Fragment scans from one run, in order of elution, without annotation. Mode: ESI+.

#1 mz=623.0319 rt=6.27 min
| m/z (Th) | INTENSITY |
| :--- | :--- |
| 331.943 | 103 |
| 393.962 | 191 |
| 413.969 | 113 |
| 415.964 | 123 |
| 455.981 | 168 |
| 475.989 | 186 |
| 477.984 | 333 |
| 540.004 | 917 |
| 558.015 | 274 |
| 623.032 | 1000 |

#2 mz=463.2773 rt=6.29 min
| m/z (Th) | INTENSITY |
| :--- | :--- |
| 95.052 | 9 |
| 131.017 | 11 |
| 140.043 | 25 |
| 168.041 | 20 |
| 355.214 | 422 |
| 356.218 | 99 |
| 357.221 | 12 |
| 373.230 | 15 |
| 463.277 | 1000 |

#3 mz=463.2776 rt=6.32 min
| m/z (Th) | INTENSITY |
| :--- | :--- |
| 107.054 | 32 |
| 140.042 | 175 |
| 168.041 | 133 |
| 173.109 | 36 |
| 355.216 | 333 |
| 356.219 | 98 |
| 357.230 | 32 |
| 460.340 | 32 |
| 461.313 | 36 |
| 463.278 | 1000 |

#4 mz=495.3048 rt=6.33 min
| m/z (Th) | INTENSITY |
| :--- | :--- |
| 189.142 | 9 |
| 194.094 | 10 |
| 355.216 | 220 |
| 356.220 | 65 |
| 357.222 | 12 |
| 373.226 | 9 |
| 492.317 | 10 |
| 493.331 | 33 |
| 493.380 | 27 |
| 495.304 | 1000 |

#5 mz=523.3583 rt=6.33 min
| m/z (Th) | INTENSITY |
| :--- | :--- |
| 95.052 | 45 |
| 121.071 | 39 |
| 137.031 | 40 |
| 209.056 | 51 |
| 211.074 | 93 |
| 267.106 | 59 |
| 267.142 | 39 |
| 313.263 | 63 |
| 521.339 | 156 |
| 523.358 | 1000 |

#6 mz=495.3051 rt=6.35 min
| m/z (Th) | INTENSITY |
| :--- | :--- |
| 147.090 | 7 |
| 189.141 | 8 |
| 355.214 | 293 |
| 356.217 | 56 |
| 357.223 | 9 |
| 373.224 | 16 |
| 463.278 | 12 |
| 493.324 | 15 |
| 493.381 | 19 |
| 495.304 | 1000 |

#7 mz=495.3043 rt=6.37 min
| m/z (Th) | INTENSITY |
| :--- | :--- |
| 355.215 | 298 |
| 356.217 | 66 |
| 357.223 | 10 |
| 373.222 | 18 |
| 463.280 | 14 |
| 493.324 | 7 |
| 493.384 | 15 |
| 495.304 | 1000 |

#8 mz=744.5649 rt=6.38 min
| m/z (Th) | INTENSITY |
| :--- | :--- |
| 184.050 | 300 |
| 260.222 | 375 |
| 272.243 | 1000 |
| 274.236 | 342 |
| 275.222 | 614 |
| 276.224 | 289 |
| 292.249 | 595 |
| 546.485 | 532 |
| 564.496 | 411 |
| 566.476 | 637 |

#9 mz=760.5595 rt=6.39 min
| m/z (Th) | INTENSITY |
| :--- | :--- |
| 138.065 | 153 |
| 184.051 | 1000 |
| 273.209 | 137 |
| 290.238 | 120 |
| 411.354 | 421 |
| 429.368 | 454 |
| 430.365 | 167 |
| 757.495 | 119 |
| 758.498 | 133 |
| 758.636 | 125 |

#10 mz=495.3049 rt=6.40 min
| m/z (Th) | INTENSITY |
| :--- | :--- |
| 189.143 | 11 |
| 191.159 | 25 |
| 203.158 | 29 |
| 355.215 | 368 |
| 356.219 | 74 |
| 357.223 | 14 |
| 373.226 | 14 |
| 463.279 | 9 |
| 493.330 | 9 |
| 495.304 | 1000 |

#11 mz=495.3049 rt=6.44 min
| m/z (Th) | INTENSITY |
| :--- | :--- |
| 191.159 | 61 |
| 203.159 | 42 |
| 355.215 | 568 |
| 356.217 | 162 |
| 357.226 | 42 |
| 373.223 | 42 |
| 437.335 | 244 |
| 438.340 | 66 |
| 493.345 | 67 |
| 495.305 | 1000 |

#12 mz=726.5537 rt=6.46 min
| m/z (Th) | INTENSITY |
| :--- | :--- |
| 131.056 | 208 |
| 145.074 | 292 |
| 184.051 | 480 |
| 245.211 | 361 |
| 257.209 | 743 |
| 259.153 | 1000 |
| 274.239 | 749 |
| 275.223 | 648 |
| 528.474 | 302 |
| 546.485 | 286 |

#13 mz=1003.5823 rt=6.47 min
| m/z (Th) | INTENSITY |
| :--- | :--- |
| 259.153 | 288 |
| 260.158 | 133 |
| 529.274 | 117 |
| 694.368 | 148 |
| 937.584 | 337 |
| 938.593 | 202 |
| 970.583 | 737 |
| 971.588 | 446 |
| 972.589 | 184 |
| 1003.585 | 1000 |

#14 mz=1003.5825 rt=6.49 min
| m/z (Th) | INTENSITY |
| :--- | :--- |
| 259.154 | 321 |
| 260.157 | 153 |
| 529.275 | 146 |
| 694.366 | 136 |
| 937.589 | 308 |
| 938.594 | 331 |
| 970.584 | 891 |
| 971.586 | 402 |
| 972.593 | 161 |
| 1003.584 | 1000 |

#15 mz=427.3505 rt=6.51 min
| m/z (Th) | INTENSITY |
| :--- | :--- |
| 109.069 | 218 |
| 121.071 | 205 |
| 135.089 | 220 |
| 147.090 | 193 |
| 161.106 | 229 |
| 177.141 | 336 |
| 273.205 | 264 |
| 407.306 | 192 |
| 425.320 | 289 |
| 427.352 | 1000 |

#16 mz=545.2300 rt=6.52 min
| m/z (Th) | INTENSITY |
| :--- | :--- |
| 123.015 | 122 |
| 139.011 | 250 |
| 253.089 | 231 |
| 255.085 | 1000 |
| 256.092 | 196 |
| 303.121 | 110 |
| 504.190 | 114 |
| 528.426 | 116 |
| 543.378 | 133 |
| 543.457 | 131 |

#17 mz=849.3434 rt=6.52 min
| m/z (Th) | INTENSITY |
| :--- | :--- |
| 169.002 | 53 |
| 184.051 | 226 |
| 288.098 | 78 |
| 289.104 | 21 |
| 303.086 | 550 |
| 304.089 | 102 |
| 321.097 | 32 |
| 846.607 | 22 |
| 847.587 | 40 |
| 849.345 | 1000 |

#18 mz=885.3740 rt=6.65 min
| m/z (Th) | INTENSITY |
| :--- | :--- |
| 119.055 | 623 |
| 441.367 | 291 |
| 442.368 | 141 |
| 649.212 | 278 |
| 689.245 | 332 |
| 767.294 | 577 |
| 768.295 | 255 |
| 807.323 | 438 |
| 808.330 | 210 |
| 885.375 | 1000 |

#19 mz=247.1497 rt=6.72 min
| m/z (Th) | INTENSITY |
| :--- | :--- |
| 83.026 | 44 |
| 106.057 | 34 |
| 107.029 | 39 |
| 124.057 | 1000 |
| 125.060 | 74 |
| 148.060 | 262 |
| 149.059 | 38 |
| 165.089 | 151 |

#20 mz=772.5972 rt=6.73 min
| m/z (Th) | INTENSITY |
| :--- | :--- |
| 184.051 | 500 |
| 257.211 | 281 |
| 274.238 | 411 |
| 275.223 | 638 |
| 292.249 | 635 |
| 300.277 | 1000 |
| 301.280 | 218 |
| 574.517 | 546 |
| 575.520 | 228 |
| 592.529 | 412 |

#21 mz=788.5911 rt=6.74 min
| m/z (Th) | INTENSITY |
| :--- | :--- |
| 138.063 | 159 |
| 156.077 | 77 |
| 184.051 | 1000 |
| 257.210 | 67 |
| 273.207 | 56 |
| 290.232 | 83 |
| 300.277 | 161 |
| 308.249 | 64 |
| 608.522 | 57 |
| 786.618 | 75 |

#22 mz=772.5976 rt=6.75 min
| m/z (Th) | INTENSITY |
| :--- | :--- |
| 184.051 | 958 |
| 257.211 | 266 |
| 274.238 | 378 |
| 275.223 | 569 |
| 280.250 | 194 |
| 292.250 | 480 |
| 300.277 | 1000 |
| 301.280 | 232 |
| 574.518 | 475 |
| 592.529 | 437 |

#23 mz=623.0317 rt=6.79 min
| m/z (Th) | INTENSITY |
| :--- | :--- |
| 393.962 | 173 |
| 413.969 | 100 |
| 415.966 | 100 |
| 455.982 | 141 |
| 475.990 | 189 |
| 477.985 | 292 |
| 540.003 | 833 |
| 541.007 | 90 |
| 558.015 | 275 |
| 623.032 | 1000 |

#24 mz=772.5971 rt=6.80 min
| m/z (Th) | INTENSITY |
| :--- | :--- |
| 184.051 | 724 |
| 257.210 | 297 |
| 274.238 | 349 |
| 275.223 | 508 |
| 292.250 | 572 |
| 300.277 | 1000 |
| 301.280 | 196 |
| 574.519 | 514 |
| 575.522 | 239 |
| 592.529 | 331 |

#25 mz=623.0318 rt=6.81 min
| m/z (Th) | INTENSITY |
| :--- | :--- |
| 393.963 | 183 |
| 413.970 | 116 |
| 415.964 | 108 |
| 455.982 | 194 |
| 475.989 | 208 |
| 477.985 | 335 |
| 540.004 | 873 |
| 541.008 | 102 |
| 558.014 | 267 |
| 623.031 | 1000 |

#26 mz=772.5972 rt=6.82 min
| m/z (Th) | INTENSITY |
| :--- | :--- |
| 138.063 | 105 |
| 184.050 | 1000 |
| 274.240 | 141 |
| 275.222 | 229 |
| 292.250 | 163 |
| 300.276 | 458 |
| 301.282 | 124 |
| 574.517 | 194 |
| 575.523 | 104 |
| 592.527 | 113 |

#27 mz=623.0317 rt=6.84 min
| m/z (Th) | INTENSITY |
| :--- | :--- |
| 331.943 | 88 |
| 393.963 | 183 |
| 413.969 | 97 |
| 415.965 | 97 |
| 455.983 | 152 |
| 475.990 | 164 |
| 477.985 | 325 |
| 540.003 | 848 |
| 558.015 | 285 |
| 623.032 | 1000 |

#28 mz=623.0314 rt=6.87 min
| m/z (Th) | INTENSITY |
| :--- | :--- |
| 331.944 | 89 |
| 393.962 | 167 |
| 413.970 | 96 |
| 415.966 | 100 |
| 455.982 | 146 |
| 475.990 | 163 |
| 477.984 | 291 |
| 540.004 | 780 |
| 558.016 | 258 |
| 623.031 | 1000 |

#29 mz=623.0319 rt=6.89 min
| m/z (Th) | INTENSITY |
| :--- | :--- |
| 351.950 | 88 |
| 393.963 | 204 |
| 413.969 | 109 |
| 415.966 | 107 |
| 455.983 | 164 |
| 475.989 | 182 |
| 477.984 | 345 |
| 540.004 | 768 |
| 558.015 | 256 |
| 623.032 | 1000 |

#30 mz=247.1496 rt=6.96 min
| m/z (Th) | INTENSITY |
| :--- | :--- |
| 83.023 | 53 |
| 107.027 | 69 |
| 124.057 | 1000 |
| 125.057 | 51 |
| 148.061 | 200 |
| 165.088 | 158 |
| 189.088 | 34 |

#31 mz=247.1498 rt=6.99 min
| m/z (Th) | INTENSITY |
| :--- | :--- |
| 124.057 | 1000 |
| 125.061 | 77 |
| 148.059 | 264 |
| 165.089 | 133 |

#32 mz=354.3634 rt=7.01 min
| m/z (Th) | INTENSITY |
| :--- | :--- |
| 88.040 | 15 |
| 88.076 | 10 |
| 95.051 | 9 |
| 102.058 | 22 |
| 109.069 | 11 |
| 158.129 | 10 |
| 284.280 | 320 |
| 285.284 | 81 |
| 286.286 | 11 |
| 354.363 | 1000 |

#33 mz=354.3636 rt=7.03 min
| m/z (Th) | INTENSITY |
| :--- | :--- |
| 88.040 | 39 |
| 116.076 | 12 |
| 158.128 | 12 |
| 172.146 | 23 |
| 186.163 | 14 |
| 214.195 | 11 |
| 284.281 | 502 |
| 285.285 | 89 |
| 286.291 | 17 |
| 354.363 | 1000 |

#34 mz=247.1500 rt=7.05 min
| m/z (Th) | INTENSITY |
| :--- | :--- |
| 107.029 | 57 |
| 124.057 | 1000 |
| 125.060 | 102 |
| 148.061 | 177 |
| 149.064 | 39 |
| 165.090 | 69 |

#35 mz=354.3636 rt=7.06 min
| m/z (Th) | INTENSITY |
| :--- | :--- |
| 88.041 | 24 |
| 102.058 | 23 |
| 116.077 | 13 |
| 156.114 | 11 |
| 284.281 | 456 |
| 285.285 | 87 |
| 352.355 | 13 |
| 354.363 | 1000 |

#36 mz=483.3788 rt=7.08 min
| m/z (Th) | INTENSITY |
| :--- | :--- |
| 95.052 | 92 |
| 135.088 | 141 |
| 149.069 | 120 |
| 177.141 | 86 |
| 189.141 | 80 |
| 191.158 | 116 |
| 233.173 | 173 |
| 287.223 | 222 |
| 288.226 | 70 |
| 483.379 | 1000 |

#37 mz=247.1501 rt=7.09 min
| m/z (Th) | INTENSITY |
| :--- | :--- |
| 83.025 | 42 |
| 107.029 | 124 |
| 124.057 | 1000 |
| 125.060 | 73 |
| 148.061 | 269 |
| 149.058 | 28 |
| 165.091 | 149 |

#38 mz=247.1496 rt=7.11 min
| m/z (Th) | INTENSITY |
| :--- | :--- |
| 83.024 | 67 |
| 107.027 | 59 |
| 124.057 | 1000 |
| 125.059 | 82 |
| 148.060 | 185 |
| 149.064 | 47 |
| 165.089 | 116 |

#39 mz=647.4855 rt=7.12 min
| m/z (Th) | INTENSITY |
| :--- | :--- |
| 177.033 | 57 |
| 331.214 | 37 |
| 333.196 | 30 |
| 335.209 | 171 |
| 347.215 | 39 |
| 391.240 | 63 |
| 515.326 | 47 |
| 644.458 | 64 |
| 645.469 | 232 |
| 647.486 | 1000 |

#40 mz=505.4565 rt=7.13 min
| m/z (Th) | INTENSITY |
| :--- | :--- |
| 95.051 | 36 |
| 119.054 | 18 |
| 123.087 | 21 |
| 133.074 | 22 |
| 189.066 | 24 |
| 252.253 | 170 |
| 502.427 | 22 |
| 503.382 | 35 |
| 503.441 | 112 |
| 505.456 | 1000 |

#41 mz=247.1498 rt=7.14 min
| m/z (Th) | INTENSITY |
| :--- | :--- |
| 107.027 | 95 |
| 124.057 | 1000 |
| 125.060 | 86 |
| 148.060 | 219 |
| 149.063 | 28 |
| 165.090 | 174 |

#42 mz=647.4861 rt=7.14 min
| m/z (Th) | INTENSITY |
| :--- | :--- |
| 177.031 | 24 |
| 335.209 | 132 |
| 336.210 | 36 |
| 391.237 | 69 |
| 515.334 | 53 |
| 516.337 | 31 |
| 644.458 | 48 |
| 644.516 | 28 |
| 645.469 | 199 |
| 647.487 | 1000 |

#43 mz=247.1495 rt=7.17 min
| m/z (Th) | INTENSITY |
| :--- | :--- |
| 107.029 | 164 |
| 124.057 | 1000 |
| 125.060 | 41 |
| 148.061 | 170 |
| 165.089 | 67 |
| 189.090 | 41 |

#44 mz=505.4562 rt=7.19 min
| m/z (Th) | INTENSITY |
| :--- | :--- |
| 93.036 | 14 |
| 109.070 | 18 |
| 123.087 | 14 |
| 252.252 | 124 |
| 253.258 | 13 |
| 430.358 | 11 |
| 502.460 | 12 |
| 503.353 | 31 |
| 503.440 | 221 |
| 505.455 | 1000 |

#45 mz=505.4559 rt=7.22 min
| m/z (Th) | INTENSITY |
| :--- | :--- |
| 109.069 | 17 |
| 123.050 | 11 |
| 249.129 | 17 |
| 252.253 | 85 |
| 467.344 | 21 |
| 502.420 | 19 |
| 503.324 | 14 |
| 503.362 | 19 |
| 503.441 | 291 |
| 505.456 | 1000 |

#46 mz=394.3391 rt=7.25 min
| m/z (Th) | INTENSITY |
| :--- | :--- |
| 95.052 | 8 |
| 134.068 | 153 |
| 135.073 | 9 |
| 159.090 | 8 |
| 252.156 | 7 |
| 253.144 | 10 |
| 268.165 | 14 |
| 322.243 | 20 |
| 323.253 | 32 |
| 394.339 | 1000 |

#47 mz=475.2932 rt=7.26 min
| m/z (Th) | INTENSITY |
| :--- | :--- |
| 174.992 | 36 |
| 251.030 | 852 |
| 252.035 | 101 |
| 307.097 | 1000 |
| 308.100 | 168 |
| 363.163 | 769 |
| 364.165 | 203 |
| 419.233 | 72 |
| 420.237 | 38 |
| 473.345 | 67 |

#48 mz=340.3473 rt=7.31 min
| m/z (Th) | INTENSITY |
| :--- | :--- |
| 95.051 | 78 |
| 102.059 | 65 |
| 109.067 | 37 |
| 111.048 | 52 |
| 121.071 | 69 |
| 125.066 | 41 |
| 163.127 | 41 |
| 256.247 | 116 |
| 338.332 | 37 |
| 340.347 | 1000 |

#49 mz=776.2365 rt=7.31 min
| m/z (Th) | INTENSITY |
| :--- | :--- |
| 184.050 | 344 |
| 223.043 | 380 |
| 299.048 | 444 |
| 355.060 | 1000 |
| 356.062 | 246 |
| 357.057 | 250 |
| 359.020 | 277 |
| 360.019 | 210 |
| 371.091 | 227 |
| 429.082 | 217 |

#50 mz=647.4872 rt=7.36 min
| m/z (Th) | INTENSITY |
| :--- | :--- |
| 335.210 | 140 |
| 407.267 | 161 |
| 519.362 | 174 |
| 559.395 | 698 |
| 560.397 | 417 |
| 629.481 | 221 |
| 644.522 | 147 |
| 645.469 | 1000 |
| 645.554 | 147 |
| 647.486 | 692 |

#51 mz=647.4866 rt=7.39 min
| m/z (Th) | INTENSITY |
| :--- | :--- |
| 407.271 | 250 |
| 518.389 | 308 |
| 519.362 | 302 |
| 559.397 | 813 |
| 560.397 | 364 |
| 629.480 | 188 |
| 630.485 | 229 |
| 644.502 | 206 |
| 645.466 | 907 |
| 647.483 | 1000 |

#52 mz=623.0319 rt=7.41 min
| m/z (Th) | INTENSITY |
| :--- | :--- |
| 331.943 | 139 |
| 393.963 | 230 |
| 413.970 | 147 |
| 415.965 | 150 |
| 455.982 | 191 |
| 475.989 | 237 |
| 477.985 | 371 |
| 540.004 | 1000 |
| 558.014 | 326 |
| 623.032 | 989 |

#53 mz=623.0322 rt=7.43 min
| m/z (Th) | INTENSITY |
| :--- | :--- |
| 331.943 | 120 |
| 393.962 | 237 |
| 413.970 | 128 |
| 415.965 | 115 |
| 455.982 | 195 |
| 475.989 | 218 |
| 477.985 | 371 |
| 540.004 | 949 |
| 558.015 | 319 |
| 623.031 | 1000 |

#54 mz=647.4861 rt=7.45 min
| m/z (Th) | INTENSITY |
| :--- | :--- |
| 209.094 | 119 |
| 235.077 | 207 |
| 237.091 | 134 |
| 313.261 | 116 |
| 517.344 | 375 |
| 519.361 | 528 |
| 520.367 | 353 |
| 559.398 | 114 |
| 645.465 | 464 |
| 647.487 | 1000 |

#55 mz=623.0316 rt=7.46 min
| m/z (Th) | INTENSITY |
| :--- | :--- |
| 331.942 | 137 |
| 393.963 | 233 |
| 413.970 | 152 |
| 415.966 | 150 |
| 455.982 | 213 |
| 475.989 | 220 |
| 477.985 | 394 |
| 540.004 | 996 |
| 558.014 | 331 |
| 623.032 | 1000 |

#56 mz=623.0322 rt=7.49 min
| m/z (Th) | INTENSITY |
| :--- | :--- |
| 331.943 | 120 |
| 393.963 | 232 |
| 413.970 | 141 |
| 415.965 | 133 |
| 455.982 | 178 |
| 475.989 | 209 |
| 477.985 | 352 |
| 540.003 | 943 |
| 558.015 | 323 |
| 623.032 | 1000 |

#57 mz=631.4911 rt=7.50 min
| m/z (Th) | INTENSITY |
| :--- | :--- |
| 123.088 | 25 |
| 313.260 | 27 |
| 317.201 | 51 |
| 318.202 | 25 |
| 319.212 | 59 |
| 373.229 | 51 |
| 375.242 | 84 |
| 628.456 | 31 |
| 629.475 | 511 |
| 631.491 | 1000 |

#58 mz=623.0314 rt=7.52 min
| m/z (Th) | INTENSITY |
| :--- | :--- |
| 331.943 | 100 |
| 393.962 | 201 |
| 413.971 | 111 |
| 415.966 | 132 |
| 455.981 | 151 |
| 475.989 | 190 |
| 477.985 | 342 |
| 540.004 | 882 |
| 558.014 | 303 |
| 623.032 | 1000 |

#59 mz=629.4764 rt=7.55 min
| m/z (Th) | INTENSITY |
| :--- | :--- |
| 284.997 | 23 |
| 317.196 | 113 |
| 319.210 | 56 |
| 356.062 | 22 |
| 373.229 | 71 |
| 374.234 | 23 |
| 375.241 | 28 |
| 626.503 | 29 |
| 627.483 | 48 |
| 629.475 | 1000 |

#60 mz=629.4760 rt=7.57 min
| m/z (Th) | INTENSITY |
| :--- | :--- |
| 135.089 | 18 |
| 313.263 | 22 |
| 317.196 | 115 |
| 319.210 | 41 |
| 355.058 | 36 |
| 373.224 | 79 |
| 375.242 | 19 |
| 627.456 | 37 |
| 627.495 | 40 |
| 629.475 | 1000 |

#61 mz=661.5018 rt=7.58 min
| m/z (Th) | INTENSITY |
| :--- | :--- |
| 349.224 | 129 |
| 350.229 | 42 |
| 352.385 | 118 |
| 439.197 | 42 |
| 495.258 | 107 |
| 551.329 | 79 |
| 658.504 | 87 |
| 659.480 | 108 |
| 659.525 | 118 |
| 661.501 | 1000 |

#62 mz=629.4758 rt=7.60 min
| m/z (Th) | INTENSITY |
| :--- | :--- |
| 317.196 | 158 |
| 318.199 | 43 |
| 319.211 | 76 |
| 320.215 | 36 |
| 355.063 | 31 |
| 373.227 | 98 |
| 375.244 | 28 |
| 627.454 | 32 |
| 627.498 | 61 |
| 629.475 | 1000 |

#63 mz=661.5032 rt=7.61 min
| m/z (Th) | INTENSITY |
| :--- | :--- |
| 349.225 | 157 |
| 352.384 | 133 |
| 405.253 | 60 |
| 495.261 | 67 |
| 551.324 | 75 |
| 607.392 | 43 |
| 658.510 | 111 |
| 659.481 | 147 |
| 659.558 | 73 |
| 661.505 | 1000 |

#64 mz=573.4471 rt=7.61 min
| m/z (Th) | INTENSITY |
| :--- | :--- |
| 109.071 | 70 |
| 123.088 | 64 |
| 317.197 | 510 |
| 318.211 | 96 |
| 411.353 | 208 |
| 412.356 | 49 |
| 570.496 | 81 |
| 571.447 | 141 |
| 571.502 | 72 |
| 573.448 | 1000 |

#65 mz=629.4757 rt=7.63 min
| m/z (Th) | INTENSITY |
| :--- | :--- |
| 317.196 | 168 |
| 318.201 | 32 |
| 319.215 | 49 |
| 355.064 | 34 |
| 373.224 | 100 |
| 374.230 | 20 |
| 375.239 | 28 |
| 626.475 | 20 |
| 627.502 | 94 |
| 629.474 | 1000 |

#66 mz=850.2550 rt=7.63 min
| m/z (Th) | INTENSITY |
| :--- | :--- |
| 223.046 | 231 |
| 284.997 | 194 |
| 299.047 | 358 |
| 355.061 | 1000 |
| 356.062 | 320 |
| 357.058 | 203 |
| 359.019 | 301 |
| 371.093 | 353 |
| 429.082 | 250 |
| 445.113 | 107 |

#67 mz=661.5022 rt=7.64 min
| m/z (Th) | INTENSITY |
| :--- | :--- |
| 193.100 | 94 |
| 235.076 | 46 |
| 349.226 | 167 |
| 352.383 | 75 |
| 405.251 | 73 |
| 495.259 | 56 |
| 507.364 | 77 |
| 658.494 | 78 |
| 659.506 | 135 |
| 661.502 | 1000 |

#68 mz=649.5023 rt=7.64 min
| m/z (Th) | INTENSITY |
| :--- | :--- |
| 211.039 | 134 |
| 395.244 | 202 |
| 519.363 | 1000 |
| 520.366 | 447 |
| 631.501 | 181 |
| 634.577 | 135 |
| 646.502 | 240 |
| 646.559 | 148 |
| 647.477 | 335 |
| 649.500 | 384 |

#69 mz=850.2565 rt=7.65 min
| m/z (Th) | INTENSITY |
| :--- | :--- |
| 223.045 | 147 |
| 284.995 | 184 |
| 299.048 | 320 |
| 355.060 | 1000 |
| 356.061 | 340 |
| 357.059 | 127 |
| 359.019 | 354 |
| 371.092 | 324 |
| 372.096 | 116 |
| 429.083 | 193 |

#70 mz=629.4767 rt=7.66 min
| m/z (Th) | INTENSITY |
| :--- | :--- |
| 313.262 | 44 |
| 314.264 | 32 |
| 317.196 | 174 |
| 318.209 | 32 |
| 319.210 | 123 |
| 339.176 | 36 |
| 373.229 | 85 |
| 375.243 | 56 |
| 627.495 | 101 |
| 629.472 | 1000 |

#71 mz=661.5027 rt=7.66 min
| m/z (Th) | INTENSITY |
| :--- | :--- |
| 193.098 | 113 |
| 249.091 | 77 |
| 349.225 | 191 |
| 352.385 | 168 |
| 405.259 | 137 |
| 495.264 | 139 |
| 658.530 | 94 |
| 659.480 | 201 |
| 659.527 | 279 |
| 661.502 | 1000 |

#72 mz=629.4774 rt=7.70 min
| m/z (Th) | INTENSITY |
| :--- | :--- |
| 225.027 | 88 |
| 284.992 | 100 |
| 299.050 | 100 |
| 313.261 | 79 |
| 317.199 | 140 |
| 319.216 | 100 |
| 359.024 | 85 |
| 627.499 | 315 |
| 627.531 | 292 |
| 629.473 | 1000 |

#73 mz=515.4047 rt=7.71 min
| m/z (Th) | INTENSITY |
| :--- | :--- |
| 256.249 | 187 |
| 283.249 | 126 |
| 481.361 | 199 |
| 482.368 | 90 |
| 483.378 | 669 |
| 484.379 | 187 |
| 512.500 | 112 |
| 513.388 | 318 |
| 513.501 | 76 |
| 515.404 | 1000 |

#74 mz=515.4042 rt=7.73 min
| m/z (Th) | INTENSITY |
| :--- | :--- |
| 256.248 | 60 |
| 257.251 | 24 |
| 283.249 | 50 |
| 481.363 | 51 |
| 483.376 | 604 |
| 484.380 | 198 |
| 485.380 | 37 |
| 512.503 | 51 |
| 513.389 | 59 |
| 515.404 | 1000 |

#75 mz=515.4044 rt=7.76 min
| m/z (Th) | INTENSITY |
| :--- | :--- |
| 228.217 | 20 |
| 256.247 | 42 |
| 283.246 | 36 |
| 483.378 | 662 |
| 484.381 | 231 |
| 485.385 | 26 |
| 512.496 | 34 |
| 513.426 | 34 |
| 513.505 | 19 |
| 515.405 | 1000 |

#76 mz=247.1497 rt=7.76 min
| m/z (Th) | INTENSITY |
| :--- | :--- |
| 83.025 | 27 |
| 107.028 | 47 |
| 124.057 | 1000 |
| 125.060 | 59 |
| 135.044 | 28 |
| 148.061 | 224 |
| 149.062 | 38 |
| 165.090 | 104 |
| 189.093 | 45 |

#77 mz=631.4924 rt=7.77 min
| m/z (Th) | INTENSITY |
| :--- | :--- |
| 313.264 | 26 |
| 319.213 | 160 |
| 321.229 | 30 |
| 375.239 | 62 |
| 628.534 | 23 |
| 629.374 | 774 |
| 629.471 | 60 |
| 629.505 | 48 |
| 629.547 | 42 |
| 631.491 | 1000 |

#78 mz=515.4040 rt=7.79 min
| m/z (Th) | INTENSITY |
| :--- | :--- |
| 256.247 | 36 |
| 283.251 | 26 |
| 483.376 | 691 |
| 484.380 | 230 |
| 485.384 | 37 |
| 501.389 | 14 |
| 512.498 | 17 |
| 513.419 | 14 |
| 515.404 | 1000 |

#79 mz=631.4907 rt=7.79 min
| m/z (Th) | INTENSITY |
| :--- | :--- |
| 223.047 | 27 |
| 313.260 | 43 |
| 319.212 | 152 |
| 320.220 | 31 |
| 321.228 | 54 |
| 375.237 | 59 |
| 474.306 | 29 |
| 629.374 | 600 |
| 629.489 | 49 |
| 631.492 | 1000 |

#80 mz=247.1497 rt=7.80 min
| m/z (Th) | INTENSITY |
| :--- | :--- |
| 83.025 | 46 |
| 107.030 | 87 |
| 124.057 | 1000 |
| 125.061 | 127 |
| 148.060 | 205 |
| 165.089 | 99 |
| 189.087 | 33 |

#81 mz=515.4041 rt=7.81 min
| m/z (Th) | INTENSITY |
| :--- | :--- |
| 256.246 | 34 |
| 283.249 | 31 |
| 483.378 | 566 |
| 484.381 | 171 |
| 485.385 | 43 |
| 512.410 | 19 |
| 512.440 | 20 |
| 512.499 | 23 |
| 513.412 | 14 |
| 515.404 | 1000 |

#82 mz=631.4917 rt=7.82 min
| m/z (Th) | INTENSITY |
| :--- | :--- |
| 180.079 | 29 |
| 319.214 | 164 |
| 320.216 | 37 |
| 375.242 | 43 |
| 474.311 | 45 |
| 530.373 | 38 |
| 586.435 | 33 |
| 629.376 | 491 |
| 629.498 | 51 |
| 631.491 | 1000 |

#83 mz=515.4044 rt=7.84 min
| m/z (Th) | INTENSITY |
| :--- | :--- |
| 256.249 | 59 |
| 283.249 | 60 |
| 483.377 | 633 |
| 484.381 | 201 |
| 485.387 | 23 |
| 512.410 | 28 |
| 512.499 | 33 |
| 513.422 | 25 |
| 513.504 | 30 |
| 515.404 | 1000 |

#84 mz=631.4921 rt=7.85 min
| m/z (Th) | INTENSITY |
| :--- | :--- |
| 180.080 | 57 |
| 319.211 | 235 |
| 375.241 | 92 |
| 474.309 | 151 |
| 530.373 | 118 |
| 531.378 | 76 |
| 586.436 | 74 |
| 629.374 | 63 |
| 629.522 | 76 |
| 631.490 | 1000 |

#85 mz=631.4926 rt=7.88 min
| m/z (Th) | INTENSITY |
| :--- | :--- |
| 319.212 | 241 |
| 375.244 | 96 |
| 474.309 | 244 |
| 475.316 | 101 |
| 530.372 | 203 |
| 531.378 | 99 |
| 586.437 | 162 |
| 587.441 | 85 |
| 629.508 | 168 |
| 631.488 | 1000 |

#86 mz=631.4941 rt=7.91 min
| m/z (Th) | INTENSITY |
| :--- | :--- |
| 180.079 | 266 |
| 319.212 | 249 |
| 474.311 | 566 |
| 475.316 | 162 |
| 530.375 | 366 |
| 531.378 | 142 |
| 586.437 | 280 |
| 629.483 | 191 |
| 629.526 | 171 |
| 631.494 | 1000 |

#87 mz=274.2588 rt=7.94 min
| m/z (Th) | INTENSITY |
| :--- | :--- |
| 88.040 | 93 |
| 230.229 | 108 |
| 256.252 | 176 |
| 257.251 | 75 |
| 274.260 | 1000 |

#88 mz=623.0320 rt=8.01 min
| m/z (Th) | INTENSITY |
| :--- | :--- |
| 331.941 | 125 |
| 393.963 | 255 |
| 413.970 | 170 |
| 415.967 | 129 |
| 455.982 | 202 |
| 475.989 | 255 |
| 477.984 | 385 |
| 540.003 | 1000 |
| 558.015 | 384 |
| 623.033 | 991 |

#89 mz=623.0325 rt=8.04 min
| m/z (Th) | INTENSITY |
| :--- | :--- |
| 393.962 | 201 |
| 413.970 | 152 |
| 415.967 | 95 |
| 455.982 | 157 |
| 475.991 | 179 |
| 477.984 | 305 |
| 540.004 | 867 |
| 541.006 | 86 |
| 558.015 | 250 |
| 623.032 | 1000 |

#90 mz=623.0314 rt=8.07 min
| m/z (Th) | INTENSITY |
| :--- | :--- |
| 331.944 | 118 |
| 393.962 | 181 |
| 413.967 | 112 |
| 415.965 | 103 |
| 455.981 | 147 |
| 475.988 | 147 |
| 477.985 | 306 |
| 540.003 | 777 |
| 558.016 | 274 |
| 623.031 | 1000 |

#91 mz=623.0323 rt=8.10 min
| m/z (Th) | INTENSITY |
| :--- | :--- |
| 331.942 | 117 |
| 393.962 | 189 |
| 413.970 | 121 |
| 455.982 | 222 |
| 475.989 | 212 |
| 477.985 | 312 |
| 540.004 | 859 |
| 558.015 | 281 |
| 620.706 | 102 |
| 623.032 | 1000 |

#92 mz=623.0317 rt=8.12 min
| m/z (Th) | INTENSITY |
| :--- | :--- |
| 393.962 | 222 |
| 413.970 | 161 |
| 415.966 | 118 |
| 455.981 | 161 |
| 475.989 | 161 |
| 477.985 | 334 |
| 540.004 | 1000 |
| 541.004 | 117 |
| 558.015 | 284 |
| 623.031 | 999 |

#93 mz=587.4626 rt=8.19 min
| m/z (Th) | INTENSITY |
| :--- | :--- |
| 237.094 | 69 |
| 331.212 | 735 |
| 332.219 | 133 |
| 558.014 | 83 |
| 584.501 | 93 |
| 585.289 | 112 |
| 585.447 | 272 |
| 585.477 | 267 |
| 585.519 | 197 |
| 587.460 | 1000 |

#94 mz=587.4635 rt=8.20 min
| m/z (Th) | INTENSITY |
| :--- | :--- |
| 121.070 | 77 |
| 331.213 | 646 |
| 332.216 | 146 |
| 558.017 | 233 |
| 584.261 | 78 |
| 584.500 | 78 |
| 585.285 | 75 |
| 585.450 | 342 |
| 585.516 | 141 |
| 587.463 | 1000 |

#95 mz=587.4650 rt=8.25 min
| m/z (Th) | INTENSITY |
| :--- | :--- |
| 121.069 | 45 |
| 221.097 | 44 |
| 311.283 | 46 |
| 331.213 | 622 |
| 332.213 | 161 |
| 584.508 | 59 |
| 585.339 | 40 |
| 585.478 | 137 |
| 585.517 | 73 |
| 587.465 | 1000 |

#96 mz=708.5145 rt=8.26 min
| m/z (Th) | INTENSITY |
| :--- | :--- |
| 439.200 | 128 |
| 495.263 | 794 |
| 496.268 | 235 |
| 551.326 | 896 |
| 552.328 | 386 |
| 607.391 | 1000 |
| 608.394 | 438 |
| 663.454 | 767 |
| 664.458 | 415 |
| 665.459 | 105 |

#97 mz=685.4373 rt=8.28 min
| m/z (Th) | INTENSITY |
| :--- | :--- |
| 685.437 | 1000 |

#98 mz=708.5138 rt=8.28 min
| m/z (Th) | INTENSITY |
| :--- | :--- |
| 439.196 | 161 |
| 495.262 | 807 |
| 496.265 | 255 |
| 551.326 | 1000 |
| 552.330 | 392 |
| 607.390 | 892 |
| 608.394 | 431 |
| 609.398 | 88 |
| 663.455 | 612 |
| 664.457 | 305 |

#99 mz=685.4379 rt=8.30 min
| m/z (Th) | INTENSITY |
| :--- | :--- |
| 685.438 | 1000 |

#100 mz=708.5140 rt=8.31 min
| m/z (Th) | INTENSITY |
| :--- | :--- |
| 439.197 | 157 |
| 495.262 | 843 |
| 496.266 | 269 |
| 551.327 | 997 |
| 552.330 | 413 |
| 607.391 | 1000 |
| 608.393 | 443 |
| 663.455 | 761 |
| 664.458 | 352 |
| 665.463 | 74 |

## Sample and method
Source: Trachymyrmex septentrionalis and its fungal garden
Instrument: impact HD
Run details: extract: dichloromethane:methanol 2:1; material: fungus garden; latitude and longitude as deposited: 34.59 N, 78.45 W
Dataset: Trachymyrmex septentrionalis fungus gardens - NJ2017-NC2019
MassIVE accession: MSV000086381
